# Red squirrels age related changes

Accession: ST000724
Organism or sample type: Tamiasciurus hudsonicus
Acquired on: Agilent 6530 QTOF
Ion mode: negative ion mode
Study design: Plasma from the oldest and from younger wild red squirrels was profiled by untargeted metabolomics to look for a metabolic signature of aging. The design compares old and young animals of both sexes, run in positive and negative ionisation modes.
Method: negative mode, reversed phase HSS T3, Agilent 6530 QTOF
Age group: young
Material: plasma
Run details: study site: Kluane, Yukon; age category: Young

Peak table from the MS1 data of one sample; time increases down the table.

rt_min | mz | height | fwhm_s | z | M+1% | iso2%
15.35 | 417.197 | 1.7e3 | 15 | 1 | 28 | -
15.36 | 329.161 | 5.6e3 | 6 | 1 | 22 | -
15.37 | 431.210 | 1.9e3 | 16 | - | - | -
15.41 | 313.156 | 4.5e3 | 5 | 1 | 26 | -
15.43 | 205.839 | 5.6e3 | 135 | - | - | -
15.45 | 199.133 | 2.3e3 | 7 | 1 | 19 | -
15.45 | 409.222 | 2.2e3 | 5 | 1 | 33 | -
15.45 | 399.193 | 1.7e3 | 6 | 1 | 22 | 74
15.45 | 673.309 | 2.1e3 | 6 | 1 | 40 | -
15.45 | 125.873 | 1.6e3 | 112 | - | - | -
15.46 | 349.201 | 2.4e3 | 5 | 1 | 21 | -
15.46 | 363.203 | 1.7e3 | 5 | - | - | -
15.48 | 510.252 | 8.0e3 | 8 | - | - | -
15.50 | 493.245 | 1.8e3 | 6 | 1 | 46 | -
15.50 | 427.197 | 3.6e3 | 10 | 1 | 29 | -
15.50 | 269.140 | 3.5e3 | 5 | 1 | 20 | -
15.50 | 689.302 | 2.2e3 | 8 | - | - | -
15.51 | 430.201 | 1.8e3 | 38 | - | - | -
15.53 | 207.836 | 4.7e3 | 135 | - | - | -
15.53 | 251.093 | 2.4e3 | 10 | 1 | 17 | -
15.53 | 329.153 | 1.7e3 | 4 | - | - | -
15.55 | 305.160 | 1.6e3 | 6 | - | - | -
15.55 | 271.155 | 4.1e3 | 5 | 1 | 19 | -
15.56 | 360.081 | 2.1e3 | 11 | - | - | -
15.58 | 351.088 | 9.3e3 | 6 | 1 | 26 | -
15.59 | 359.078 | 8.2e3 | 12 | - | - | -
15.60 | 391.210 | 3.3e3 | 5 | 1 | 29 | 14
15.60 | 243.077 | 1.8e3 | 5 | - | - | -
15.61 | 253.107 | 3.8e3 | 5 | - | - | -
15.61 | 571.255 | 2.1e3 | 14 | 1 | 37 | -
15.64 | 667.333 | 2.8e3 | 6 | 1 | 38 | -
15.64 | 201.149 | 2.5e3 | 5 | - | - | -
15.64 | 229.143 | 2.2e3 | 5 | - | - | -
15.65 | 359.186 | 6.5e3 | 9 | 1 | 27 | -
15.65 | 217.144 | 2.0e3 | 6 | - | - | -
15.68 | 523.254 | 2.2e3 | 11 | 1 | 38 | -
15.70 | 535.253 | 2.8e3 | 5 | 1 | 29 | -
15.70 | 533.237 | 6.3e3 | 5 | 1 | 32 | -
15.72 | 391.198 | 2.2e3 | 7 | 1 | 28 | -
15.74 | 221.843 | 1.6e3 | 23 | - | - | -
15.75 | 357.155 | 3.6e3 | 6 | 1 | 40 | -
15.75 | 441.177 | 9.3e3 | 5 | 1 | 27 | 10
15.75 | 217.865 | 1.8e3 | 119 | - | - | -
15.76 | 262.144 | 1.7e3 | 6 | - | - | -
15.77 | 183.102 | 2.4e3 | 8 | - | - | -
15.78 | 401.217 | 3.6e3 | 11 | 1 | 26 | -
15.78 | 415.194 | 2.4e3 | 4 | 1 | 21 | -
15.79 | 313.119 | 5.0e3 | 5 | 1 | 20 | -
15.79 | 387.202 | 4.0e3 | 6 | - | - | -
15.81 | 419.211 | 2.7e3 | 11 | 1 | 31 | -
15.82 | 287.611 | 1.8e3 | 27 | 2 | 43 | -
15.83 | 497.274 | 2.7e3 | 6 | 1 | 35 | 18
15.85 | 367.246 | 1.9e3 | 4 | 1 | 27 | -
15.86 | 429.198 | 5.5e3 | 41 | - | - | -
15.89 | 535.253 | 4.8e3 | 6 | 1 | 27 | -
15.90 | 530.279 | 4.3e3 | 13 | - | - | -
15.90 | 272.169 | 3.6e3 | 5 | 1 | 22 | -
15.90 | 531.243 | 2.6e3 | 4 | - | - | -
15.92 | 253.144 | 1.2e4 | 5 | 1 | 15 | -
15.92 | 209.154 | 1.6e3 | 6 | - | - | -
15.93 | 289.122 | 1.8e3 | 10 | - | - | -
15.95 | 687.287 | 2.2e3 | 11 | 1 | 47 | -
15.96 | 685.271 | 1.7e3 | 12 | 1 | 41 | -
15.97 | 229.143 | 1.8e3 | 8 | 1 | 23 | -
15.99 | 563.246 | 2.4e3 | 5 | 1 | 32 | -
16.00 | 689.303 | 1.9e3 | 7 | - | - | -
16.00 | 263.072 | 2.2e3 | 19 | - | - | -
16.01 | 331.156 | 4.3e3 | 6 | - | - | -
16.01 | 533.235 | 2.2e3 | 7 | 1 | 43 | -
16.01 | 491.229 | 1.9e3 | 6 | - | - | -
16.02 | 226.145 | 3.9e3 | 5 | - | - | -
16.04 | 243.076 | 5.6e3 | 6 | 1 | 13 | 33
16.04 | 393.226 | 4.2e3 | 4 | 1 | 19 | -
16.04 | 309.984 | 2.1e3 | 6 | - | - | -
16.04 | 221.095 | 2.0e3 | 6 | - | - | -
16.04 | 333.208 | 1.7e3 | 6 | - | - | -
16.05 | 371.243 | 2.7e3 | 4 | 1 | 30 | -
16.05 | 167.107 | 2.4e3 | 6 | - | - | -
16.05 | 199.133 | 1.9e3 | 6 | - | - | -
16.05 | 321.095 | 1.9e3 | 4 | - | - | -
16.05 | 268.040 | 1.8e3 | 6 | - | - | -
16.05 | 565.264 | 1.8e3 | 6 | 1 | 41 | -
16.05 | 315.076 | 1.6e3 | 6 | - | - | -
16.05 | 227.129 | 6.4e3 | 4 | 1 | 16 | -
16.05 | 329.163 | 2.6e3 | 5 | - | - | -
16.06 | 317.069 | 1.6e3 | 6 | 1 | 29 | -
16.07 | 507.225 | 2.6e3 | 5 | - | - | -
16.07 | 367.245 | 1.8e3 | 4 | - | - | -
16.10 | 271.191 | 3.8e3 | 7 | 1 | 21 | -
16.10 | 413.215 | 2.7e3 | 5 | 1 | 28 | -
16.10 | 190.928 | 2.2e3 | 180 | - | - | -
16.11 | 510.246 | 1.8e3 | 6 | - | - | -
16.12 | 397.153 | 1.8e3 | 4 | 1 | 31 | -
16.14 | 401.217 | 3.4e3 | 5 | 1 | 28 | -
16.17 | 219.847 | 2.0e3 | 12 | - | - | -
16.17 | 377.217 | 1.6e3 | 5 | - | - | -
16.18 | 533.237 | 1.0e4 | 5 | 1 | 30 | -
16.18 | 257.175 | 2.7e3 | 5 | 1 | 15 | -
16.18 | 601.222 | 1.7e3 | 5 | 1 | 45 | -
16.19 | 163.897 | 1.7e3 | 65 | - | - | -
